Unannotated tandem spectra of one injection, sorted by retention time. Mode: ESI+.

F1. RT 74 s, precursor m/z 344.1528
163.074 100
105.033 59
185.079 13
165.076 8
181.051 6
164.077 6
197.012 6
183.097 5
115.057 5
195.135 5

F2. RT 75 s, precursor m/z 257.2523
238.227 100
163.074 87
160.140 85
239.125 77
227.003 65
245.157 60
121.101 56
105.038 52
195.911 50
147.076 48

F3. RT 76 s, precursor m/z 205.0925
188.070 100
146.060 27
159.091 19
189.070 17
144.082 17
118.065 16
117.056 16
115.052 13
130.065 13
147.063 10

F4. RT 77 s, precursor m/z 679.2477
365.135 100
337.104 73
366.138 35
338.104 15
339.107 10
367.148 8
205.105 6
282.992 6
370.898 6
490.093 6

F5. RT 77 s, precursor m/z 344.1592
163.075 100
105.033 37
164.078 20
125.064 6
183.097 6
261.040 6
106.039 5
165.079 5
306.212 5
141.070 5

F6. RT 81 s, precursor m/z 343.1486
163.075 100
105.033 31
164.077 14
183.098 13
106.035 5
181.082 4
165.080 2
123.045 2

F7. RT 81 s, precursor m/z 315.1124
149.058 100
105.033 32
150.062 14
181.052 6
99.042 5
177.053 5
282.179 4
309.085 4
219.011 4
313.132 4

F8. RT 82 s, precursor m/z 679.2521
365.135 100
337.104 61
366.141 21
338.107 13
367.139 6
238.725 4
243.098 3
348.043 3
583.185 3
652.075 3

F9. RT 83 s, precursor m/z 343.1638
163.075 100
105.034 35
183.097 16
164.079 8
215.028 5
225.016 5
225.222 4
106.039 4
107.038 4
195.044 4

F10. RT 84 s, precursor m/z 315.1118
149.059 100
105.034 30
150.064 12
197.078 6
177.093 5
178.923 5
228.053 5
285.069 5
194.059 4
134.031 4

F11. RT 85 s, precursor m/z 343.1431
163.075 100
105.032 60
183.099 20
106.036 14
164.079 13
301.092 11
165.086 8
307.065 7
313.210 6
169.035 6

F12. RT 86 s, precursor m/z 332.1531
149.059 100
105.033 26
150.064 11
171.097 7
203.131 7
183.096 7
285.103 6
315.271 6
283.099 6
187.140 5

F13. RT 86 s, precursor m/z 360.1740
163.075 100
105.033 55
164.078 18
105.015 9
357.284 9
179.078 8
305.249 8
224.021 7
165.081 6
246.080 6

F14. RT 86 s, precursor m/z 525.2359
365.137 100
366.134 34
337.103 15
105.032 12
243.098 11
297.042 9
242.024 8
209.182 8
327.147 7
287.046 7

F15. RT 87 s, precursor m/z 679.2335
365.135 100
337.104 52
366.137 27
338.109 22
367.144 6
571.744 6
293.925 5
331.955 5
232.064 5
339.102 5

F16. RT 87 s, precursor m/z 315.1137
149.059 100
105.032 40
150.063 15
177.084 9
259.177 7
273.044 6
221.074 6
219.135 5
106.035 5
147.122 5

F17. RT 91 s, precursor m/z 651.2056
337.103 100
338.104 19
365.136 10
339.112 6
251.048 6
278.103 5
608.576 5
487.021 4
649.352 4
281.032 4

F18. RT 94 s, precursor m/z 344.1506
163.074 100
105.033 39
164.079 11
325.129 5
207.048 5
263.096 5
157.075 4
325.337 4
106.037 4
208.981 4

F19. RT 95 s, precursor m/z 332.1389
149.058 100
105.033 23
150.062 11
209.108 8
224.131 6
227.018 6
106.035 6
123.166 6
200.972 6
225.034 6

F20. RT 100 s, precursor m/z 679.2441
365.134 100
337.103 65
366.138 32
338.106 24
197.822 7
339.096 6
651.562 6
279.085 5
637.154 5
364.231 5

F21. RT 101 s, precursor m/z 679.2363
365.134 100
337.102 54
366.135 32
338.107 16
367.137 7
339.115 5
615.003 4
546.337 4
303.224 3
445.123 3

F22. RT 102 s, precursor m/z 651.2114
337.104 100
338.106 14
339.107 11
395.475 6
169.025 6
451.014 6
217.065 6
403.019 6
201.011 5
270.968 5

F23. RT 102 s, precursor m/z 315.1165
149.059 100
105.032 21
150.062 14
215.025 6
135.002 4
229.078 4
124.053 4
313.164 4
177.089 3
193.063 3

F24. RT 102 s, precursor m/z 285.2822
283.152 100
94.066 44
111.082 44
117.040 44
177.167 44
103.075 42
251.171 42
283.126 39
139.109 37
223.099 37

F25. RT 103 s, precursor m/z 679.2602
365.135 100
337.103 74
366.139 26
338.108 14
367.142 8
522.962 7
549.777 7
339.108 6
380.125 6
167.982 6

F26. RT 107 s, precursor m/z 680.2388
365.135 100
337.102 53
366.138 30
338.105 18
335.689 5
637.375 5
99.054 5
226.977 4
249.966 4
316.919 4

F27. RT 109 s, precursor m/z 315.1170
149.060 100
105.033 35
106.035 12
177.092 7
150.061 7
155.068 6
247.082 6
295.211 6
151.047 5
221.087 5

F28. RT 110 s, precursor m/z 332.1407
149.060 100
105.034 25
150.063 11
112.010 8
303.117 7
150.966 7
182.870 7
110.031 6
242.098 6
122.039 6

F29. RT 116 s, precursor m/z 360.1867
163.075 100
105.032 37
164.076 13
292.845 7
181.050 6
274.063 6
277.070 6
171.101 6
106.031 5
132.084 5

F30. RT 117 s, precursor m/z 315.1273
149.059 100
105.035 35
150.061 10
237.119 6
313.118 6
313.280 5
185.081 5
152.114 4
171.094 4
253.097 4

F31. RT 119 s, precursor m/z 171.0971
171.098 100
169.048 66
141.055 46
111.006 21
109.027 16
126.031 14
153.089 12
123.079 9
138.044 8
131.048 8

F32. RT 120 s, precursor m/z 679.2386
365.136 100
337.103 52
366.138 28
338.103 8
339.114 5
367.144 4
110.075 4
336.151 4
291.089 4
425.110 4

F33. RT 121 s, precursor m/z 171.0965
171.098 100
141.053 39
169.049 27
109.028 11
126.031 11
111.006 7
125.061 7
151.043 5
154.025 5
110.066 5

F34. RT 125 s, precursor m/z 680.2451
365.134 100
337.106 66
366.138 34
338.107 21
367.142 11
601.222 6
480.571 5
133.105 5
404.022 5
339.111 5

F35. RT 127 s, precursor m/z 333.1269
149.059 100
167.070 47
137.059 33
150.063 19
105.032 19
303.123 10
259.062 9
315.117 9
106.037 7
181.053 7

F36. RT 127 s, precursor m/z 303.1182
137.059 100
122.036 27
138.061 12
123.037 11
181.064 8
153.070 6
169.985 6
285.277 6
95.046 6
152.065 6

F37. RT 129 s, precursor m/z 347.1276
185.079 100
154.060 19
153.054 18
139.039 11
95.010 10
329.104 9
211.076 9
97.024 7
126.062 7
129.065 7

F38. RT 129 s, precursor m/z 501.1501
501.158 100
138.061 11
448.199 7
182.057 7
137.059 6
181.047 6
179.072 6
241.146 6
293.104 6
349.060 6

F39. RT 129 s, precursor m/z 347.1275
185.080 100
153.055 52
186.083 44
125.061 25
154.062 15
170.056 13
95.014 9
139.038 9
164.079 9
168.057 8

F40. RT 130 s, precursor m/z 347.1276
185.080 100
186.084 12
153.054 12
125.058 11
110.037 8
154.061 7
139.036 5
184.071 4
149.060 4
163.074 3

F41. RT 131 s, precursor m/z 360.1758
163.075 100
105.034 41
181.050 23
164.074 20
199.058 7
106.036 6
208.098 6
230.072 5
127.103 5
98.975 4

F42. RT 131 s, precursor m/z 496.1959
185.080 100
227.089 41
347.135 18
251.091 18
263.087 16
153.053 15
338.106 15
125.060 15
281.102 13
275.141 12

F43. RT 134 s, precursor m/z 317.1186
149.058 100
105.034 37
194.054 15
209.081 13
263.090 13
197.081 12
185.079 11
150.063 10
195.062 10
281.103 10

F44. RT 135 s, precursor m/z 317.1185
149.059 100
197.079 46
105.033 35
209.080 31
194.057 30
227.091 28
251.091 22
167.068 17
263.087 15
235.099 13

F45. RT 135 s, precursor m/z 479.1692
209.080 100
281.102 84
185.080 66
227.092 50
263.092 40
251.088 38
299.112 24
178.061 22
311.117 20
197.079 19

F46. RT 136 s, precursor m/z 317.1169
149.059 100
105.033 28
209.080 27
197.080 22
150.064 19
281.102 15
263.090 15
227.092 14
210.086 12
178.061 11

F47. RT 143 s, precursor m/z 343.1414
163.074 100
105.033 64
164.078 20
181.049 16
341.152 9
107.013 6
123.005 6
123.043 6
147.081 6
263.109 6

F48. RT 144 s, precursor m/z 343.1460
163.075 100
105.033 70
164.078 29
181.049 15
106.037 8
274.109 8
211.076 7
279.135 7
341.164 6
137.063 6

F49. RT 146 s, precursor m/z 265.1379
265.141 100
249.112 61
193.081 27
263.085 23
207.097 21
123.115 20
161.099 15
203.068 14
219.100 14
213.110 14

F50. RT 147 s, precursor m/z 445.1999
265.142 100
247.130 22
266.144 17
267.151 7
229.123 6
173.102 5
159.080 5
219.136 5
248.132 4
139.079 4

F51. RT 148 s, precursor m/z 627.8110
627.818 100
283.151 43
365.130 39
313.163 17
338.111 16
221.077 15
343.205 14
181.059 13
440.244 13
480.211 13

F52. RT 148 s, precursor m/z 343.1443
163.075 100
105.033 44
181.048 18
164.077 13
299.111 7
155.073 6
227.999 5
119.049 4
282.146 4
147.116 4

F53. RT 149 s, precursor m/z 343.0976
163.075 100
105.032 57
181.048 33
164.078 30
341.156 10
191.124 8
106.036 8
298.088 8
107.052 8
153.042 7

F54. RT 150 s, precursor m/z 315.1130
149.059 100
105.034 67
150.063 14
106.037 9
299.118 9
279.137 9
151.062 7
130.038 7
91.056 7
313.120 6

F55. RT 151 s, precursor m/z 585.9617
585.969 100
365.143 25
422.132 24
203.063 24
354.201 24
338.105 23
333.670 22
569.255 22
584.276 21
163.082 20

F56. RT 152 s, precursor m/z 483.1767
483.182 100
137.059 38
181.050 35
297.112 13
315.125 13
467.121 13
250.082 12
148.078 10
288.095 10
221.067 10

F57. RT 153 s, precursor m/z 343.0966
163.074 100
181.049 46
105.033 36
164.077 9
325.090 8
341.191 7
199.057 7
182.053 6
283.081 6
343.100 4

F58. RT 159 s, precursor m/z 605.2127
605.219 100
365.131 73
267.162 32
249.108 31
291.114 22
337.104 21
603.220 17
227.127 15
427.196 12
488.765 10

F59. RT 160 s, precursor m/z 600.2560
249.112 100
267.121 37
187.073 13
204.079 9
250.112 9
251.124 9
159.080 8
203.071 8
221.120 7
143.088 7

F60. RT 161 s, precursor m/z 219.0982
219.100 100
189.089 48
201.089 37
159.078 16
105.030 12
115.054 11
128.060 11
174.071 11
145.063 10
169.059 9

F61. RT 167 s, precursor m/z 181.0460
181.050 100
125.061 27
107.072 18
123.008 15
163.129 12
97.032 11
138.049 10
134.972 10
97.973 9
93.070 9

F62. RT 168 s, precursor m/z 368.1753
236.138 100
366.137 57
148.050 27
149.055 22
365.136 21
366.200 18
121.063 14
237.141 14
309.138 11
170.058 10

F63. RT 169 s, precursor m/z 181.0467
181.049 100
163.133 27
107.070 22
153.053 13
123.008 8
154.059 7
137.096 5
160.078 4
151.068 4
171.063 4

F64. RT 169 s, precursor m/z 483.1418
181.049 100
343.102 19
199.059 11
153.054 11
231.064 10
182.052 9
140.045 8
110.036 6
344.103 6
325.091 6

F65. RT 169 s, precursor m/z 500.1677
181.049 100
337.101 31
343.104 29
199.058 18
182.053 15
185.115 13
139.037 10
325.093 8
140.046 8
339.112 8

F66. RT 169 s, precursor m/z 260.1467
260.148 100
227.164 30
160.061 25
109.099 24
143.105 20
127.110 17
165.130 15
188.055 14
243.119 14
228.163 13

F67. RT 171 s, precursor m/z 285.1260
285.128 100
283.154 15
108.026 10
183.101 9
145.022 9
100.049 8
117.094 8
139.113 8
181.151 8
202.101 8

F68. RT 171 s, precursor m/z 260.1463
260.150 100
209.154 32
227.162 27
227.127 19
160.061 18
125.094 14
186.072 13
245.139 12
93.068 11
105.031 10

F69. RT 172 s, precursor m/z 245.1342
245.137 100
171.099 41
125.095 38
189.112 36
227.129 23
107.083 17
219.089 14
185.114 13
126.096 13
110.106 12

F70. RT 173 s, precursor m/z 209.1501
177.053 100
191.069 48
151.110 40
149.059 28
181.089 27
209.151 26
145.027 24
191.140 22
109.101 20
99.043 18

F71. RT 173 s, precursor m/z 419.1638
205.084 100
167.071 74
235.096 67
217.085 65
265.105 56
156.057 48
383.149 47
173.059 43
190.062 38
117.071 37

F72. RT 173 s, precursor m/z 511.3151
267.156 100
181.051 19
268.159 16
151.040 6
269.157 5
199.060 5
325.089 4
167.070 4
343.104 4
265.077 3

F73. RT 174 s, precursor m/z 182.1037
163.132 100
182.106 14
107.070 12
164.136 8
180.074 3

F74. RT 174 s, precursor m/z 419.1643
205.084 100
167.068 52
217.086 50
235.096 38
265.106 35
383.149 34
206.089 24
117.069 23
401.159 20
173.059 19

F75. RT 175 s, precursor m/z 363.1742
137.059 100
163.076 54
327.159 52
295.128 46
164.078 39
122.037 32
105.032 28
133.064 26
131.048 26
179.070 18

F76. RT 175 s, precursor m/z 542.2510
327.157 100
328.155 33
345.165 31
137.059 27
346.174 18
177.087 17
267.159 16
295.126 16
245.071 14
507.500 14

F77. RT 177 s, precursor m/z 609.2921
267.156 100
365.134 24
268.161 16
269.163 7
321.118 5
368.169 4
367.202 4
351.213 4
149.983 4
309.169 4

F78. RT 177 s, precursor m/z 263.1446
245.136 100
227.128 77
189.111 49
209.153 43
171.100 32
227.161 32
125.094 29
205.084 20
173.060 18
190.060 16

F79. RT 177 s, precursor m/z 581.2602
267.156 100
268.159 23
401.159 19
337.157 11
317.070 10
319.074 9
402.165 7
181.051 7
267.126 7
337.101 7

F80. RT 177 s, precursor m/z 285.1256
269.137 100
251.126 60
183.103 52
127.078 48
209.117 45
247.241 44
131.108 43
205.118 40
283.153 40
158.997 39

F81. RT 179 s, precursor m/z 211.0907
209.080 100
177.054 83
149.058 49
211.092 43
191.069 40
178.057 24
145.028 20
181.085 20
192.071 20
121.064 16

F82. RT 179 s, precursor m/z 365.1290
236.139 100
148.049 42
105.034 21
136.048 20
218.128 19
363.175 19
193.083 18
249.152 18
123.047 16
167.076 16

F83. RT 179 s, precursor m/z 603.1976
603.205 100
415.161 48
245.069 36
227.057 32
331.123 19
416.167 16
181.051 15
197.077 13
291.117 13
261.112 13

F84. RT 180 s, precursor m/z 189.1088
125.095 100
189.110 58
171.102 29
126.100 26
107.083 22
135.081 17
97.102 16
153.092 16
129.044 15
143.105 13

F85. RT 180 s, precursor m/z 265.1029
205.086 100
173.058 63
190.061 61
209.115 57
217.085 46
263.125 33
203.069 30
206.089 25
145.065 25
210.121 24

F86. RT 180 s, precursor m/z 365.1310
365.136 100
236.137 4
183.102 3
363.177 3
363.144 3
148.049 2
209.042 2
218.128 2
257.114 2
168.034 2

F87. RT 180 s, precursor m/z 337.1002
337.104 100
335.179 13
301.170 7
124.077 4
143.094 4
130.978 4
227.061 4
257.047 4
103.051 3
142.979 3

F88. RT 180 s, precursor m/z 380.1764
248.138 100
150.065 26
249.143 20
149.060 16
189.114 7
223.094 7
209.083 6
235.093 6
270.131 5
274.109 5

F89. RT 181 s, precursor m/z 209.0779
177.053 100
209.079 95
191.068 49
153.054 26
145.028 25
181.084 23
178.058 20
194.054 20
106.043 19
133.098 16

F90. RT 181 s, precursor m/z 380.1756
248.138 100
150.066 21
249.140 15
125.096 7
149.060 6
171.103 6
380.179 6
365.158 6
191.069 5
378.191 5

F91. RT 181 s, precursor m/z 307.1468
307.150 100
305.134 16
211.071 6
291.151 6
227.747 5
183.072 4
125.060 4
166.053 4
195.111 4
232.018 4

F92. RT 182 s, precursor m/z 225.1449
207.137 100
209.152 24
206.119 17
223.127 17
209.121 15
109.100 14
181.122 13
225.144 13
123.083 13
208.140 13

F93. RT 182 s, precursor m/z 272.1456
173.068 100
172.061 86
145.052 83
201.091 70
227.058 62
206.126 53
189.047 44
171.102 42
157.123 39
137.098 38

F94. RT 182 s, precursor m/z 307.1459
307.150 100
305.136 14
217.089 12
265.139 6
200.051 6
291.133 6
244.231 6
246.069 6
105.069 5
150.091 5

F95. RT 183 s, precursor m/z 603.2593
415.163 100
245.068 62
227.059 31
263.080 25
416.165 21
209.046 14
265.143 8
261.110 7
181.051 7
413.258 7

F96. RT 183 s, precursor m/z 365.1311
365.136 100
363.140 5
243.099 4
299.222 2
348.177 2
168.081 2
239.208 2
207.175 2
273.106 2
181.060 2

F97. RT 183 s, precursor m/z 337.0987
337.104 100
335.179 17
335.142 5
248.115 5
243.170 4
321.173 4
123.113 4
192.104 4
211.096 4
145.065 4

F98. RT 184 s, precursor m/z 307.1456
307.150 100
305.133 22
291.141 10
290.141 9
208.088 7
237.012 6
131.046 6
215.122 6
217.092 6
292.199 6

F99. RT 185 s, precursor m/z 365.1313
365.135 100
168.111 4
363.178 3
164.078 2
347.177 2
266.129 2
288.078 2
132.077 2
310.153 2
255.119 2

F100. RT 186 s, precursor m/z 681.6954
365.134 100
337.104 88
366.141 34
338.108 25
681.698 13
367.139 10
351.175 8
337.213 8
339.208 8
163.072 7

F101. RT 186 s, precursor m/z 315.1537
149.059 100
107.048 98
133.065 52
105.034 35
150.061 17
108.053 12
103.054 11
245.164 11
176.117 11
220.107 10

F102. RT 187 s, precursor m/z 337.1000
337.104 100
335.182 25
335.138 6
227.129 3
141.096 3
283.157 2
172.105 2
213.129 2
258.077 2
272.138 2

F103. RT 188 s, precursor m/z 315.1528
149.059 100
107.048 48
133.064 43
105.032 32
263.161 13
105.070 11
147.080 10
301.102 10
134.069 10
150.066 9

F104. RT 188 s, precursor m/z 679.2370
365.135 100
337.105 58
366.139 21
338.106 12
367.208 10
151.036 10
351.172 7
366.198 7
181.048 6
367.172 6

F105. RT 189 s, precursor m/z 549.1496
549.156 100
337.103 37
338.106 8
233.076 6
181.048 5
217.081 5
547.146 4
143.116 4
366.137 4
267.156 3

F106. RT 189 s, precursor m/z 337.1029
337.103 100
335.182 23
151.037 8
183.147 5
227.130 5
283.196 5
319.174 5
106.985 5
291.076 5
175.075 5

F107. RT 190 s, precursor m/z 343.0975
163.075 100
105.033 47
181.049 30
137.059 18
164.079 15
325.092 14
149.060 9
291.191 8
122.035 8
199.061 8

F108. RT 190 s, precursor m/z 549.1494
337.103 100
549.158 47
338.103 14
181.050 7
159.115 6
295.143 6
335.188 6
199.062 5
233.079 5
337.201 4

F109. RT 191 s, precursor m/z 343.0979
163.074 100
105.033 39
181.049 34
295.130 23
164.077 16
133.064 14
137.061 14
263.101 12
325.089 12
182.052 11

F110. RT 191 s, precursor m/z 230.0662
149.059 100
211.096 68
105.032 53
230.068 28
150.063 18
106.037 14
212.101 13
197.011 9
213.103 8
179.004 4

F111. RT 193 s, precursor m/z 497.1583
151.038 100
313.091 40
125.059 21
185.081 20
295.081 19
153.054 14
169.049 12
389.117 10
297.148 10
290.194 10

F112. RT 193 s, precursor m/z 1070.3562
181.049 100
527.175 67
185.081 41
343.102 36
528.171 28
549.156 28
544.204 23
325.091 17
199.058 15
182.051 15

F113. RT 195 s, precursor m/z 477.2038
297.147 100
279.138 79
298.152 26
223.074 14
195.075 11
211.074 11
373.105 11
251.106 10
225.088 10
237.089 10

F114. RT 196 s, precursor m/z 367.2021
365.135 100
367.208 34
251.123 12
309.167 5
195.098 5
365.189 5
209.119 5
365.235 4
310.167 4
243.097 4

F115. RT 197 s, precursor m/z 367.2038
365.136 100
367.206 35
365.191 23
251.124 9
309.167 6
195.098 5
310.175 4
315.204 4
184.096 3
203.105 3

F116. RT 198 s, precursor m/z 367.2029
365.135 100
367.207 47
251.124 16
365.195 11
309.167 10
291.156 5
195.097 3
293.136 3
243.099 3
209.118 3

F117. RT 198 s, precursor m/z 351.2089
351.214 100
349.196 15
349.160 11
199.072 6
202.104 6
104.060 6
216.111 6
244.063 6
125.093 5
149.103 5

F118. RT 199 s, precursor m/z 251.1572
251.161 100
249.145 21
131.085 9
213.050 6
198.107 6
240.033 6
215.028 5
164.071 5
190.083 5
160.084 5

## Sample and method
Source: Homo sapiens
Instrument: maXis
Sample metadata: material: skin swab
Title: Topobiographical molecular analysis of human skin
